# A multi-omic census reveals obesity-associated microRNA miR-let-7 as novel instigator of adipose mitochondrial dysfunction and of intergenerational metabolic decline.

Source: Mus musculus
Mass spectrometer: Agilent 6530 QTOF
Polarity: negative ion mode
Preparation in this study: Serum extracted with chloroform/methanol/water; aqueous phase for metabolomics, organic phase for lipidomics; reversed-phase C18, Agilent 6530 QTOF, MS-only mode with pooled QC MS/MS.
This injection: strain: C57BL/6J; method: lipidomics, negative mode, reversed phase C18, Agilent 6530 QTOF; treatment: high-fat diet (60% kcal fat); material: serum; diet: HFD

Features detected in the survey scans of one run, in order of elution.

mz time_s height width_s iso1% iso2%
900.341 59 1.5e3 9 - -
495.292 59 1.5e3 9 - -
321.199 59 1.3e3 4 - -
235.167 60 2.9e3 7 - -
298.244 60 1.8e3 10 - -
565.331 60 1.6e3 5 - -
302.996 60 1.5e3 5 - -
220.081 60 1.4e3 28 - -
512.314 60 1.2e3 4 - -
568.328 60 3.4e3 10 - -
563.328 60 2.5e3 8 - -
353.213 60 1.9e3 7 - -
283.260 60 1.7e3 22 - -
294.180 60 1.7e3 8 - -
761.340 60 1.5e3 11 - -
1080.007 60 1.4e3 5 - -
186.039 60 1.3e3 11 - -
646.351 60 1.3e3 5 - -
329.017 60 1.2e3 6 - -
636.314 60 1.2e3 4 - -
447.216 60 1.1e3 2 - -
209.153 61 3.1e3 5 - -
565.325 61 1.4e3 12 - -
842.339 61 1.2e3 9 - -
213.078 61 1.1e3 7 - -
475.220 61 2.3e3 14 - -
181.007 61 2.2e3 14 - -
510.304 61 1.4e3 12 - -
203.027 61 1.4e3 11 - -
685.354 62 3.6e3 10 - -
135.029 62 1.8e3 21 - -
599.356 62 1.8e3 5 - -
569.333 62 1.4e3 15 - -
219.001 62 1.3e3 7 - -
647.346 62 1.3e3 5 - -
459.254 62 1.3e3 4 - -
533.283 62 1.3e3 7 - -
215.035 62 1.1e3 3 - -
291.197 62 3.2e3 22 - -
603.617 62 1.6e3 3 - -
451.274 62 1.5e3 7 - -
762.439 62 1.3e3 6 - -
249.976 62 1.2e3 5 - -
831.561 62 1.1e3 7 - -
121.030 63 1.8e3 135 - -
505.281 63 3.5e3 7 - -
1179.679 63 3.2e3 10 66 31
221.153 63 3.0e3 10 - -
564.328 63 2.5e3 10 - -
183.003 63 1.6e3 6 - -
1227.681 63 1.4e3 9 - -
690.424 63 1.2e3 3 - -
1641.010 64 1.9e3 7 96 50
459.250 64 1.5e3 6 - -
506.270 64 1.5e3 8 - -
1169.679 64 2.4e3 8 72 -
638.363 64 2.3e3 11 57 -
1617.008 64 1.7e3 5 104 52
995.608 64 1.7e3 7 54 -
1665.011 64 1.6e3 7 101 -
800.420 64 1.5e3 5 - -
1255.667 64 1.4e3 11 63 -
774.443 64 1.3e3 7 72 -
760.337 65 3.2e3 11 - -
1203.680 65 2.4e3 9 79 -
645.405 65 2.2e3 9 - -
1019.610 65 1.8e3 6 59 -
1043.609 65 1.7e3 6 60 -
633.347 65 1.4e3 3 - -
1261.680 65 1.3e3 12 - -
267.151 65 1.2e3 5 - -
718.413 65 2.1e3 5 - -
185.153 65 2.0e3 10 - -
1124.687 65 1.2e3 13 - -
784.335 65 1.2e3 10 - -
426.235 66 1.4e3 7 - -
202.034 66 1.1e3 10 - -
250.144 66 3.1e3 6 - -
583.288 66 2.3e3 5 - -
299.255 66 2.1e3 9 - -
403.233 66 1.9e3 5 - -
361.164 66 1.4e3 5 - -
128.033 66 1.4e3 19 - -
325.182 66 1.3e3 5 - -
279.230 67 2.9e3 21 - -
566.337 67 2.9e3 12 - -
519.286 67 1.5e3 10 - -
219.001 67 1.4e3 6 - -
227.199 67 1.4e3 14 - -
387.215 67 1.2e3 4 - -
277.181 67 3.2e3 27 - -
351.214 67 2.9e3 5 - -
369.206 67 2.0e3 5 34 -
138.020 67 1.6e3 41 - -
309.174 68 3.1e3 23 - -
155.000 68 2.9e3 20 - -
674.389 68 2.8e3 6 - -
756.394 68 2.2e3 7 51 -
217.121 68 2.1e3 5 - -
353.207 68 1.8e3 15 - -
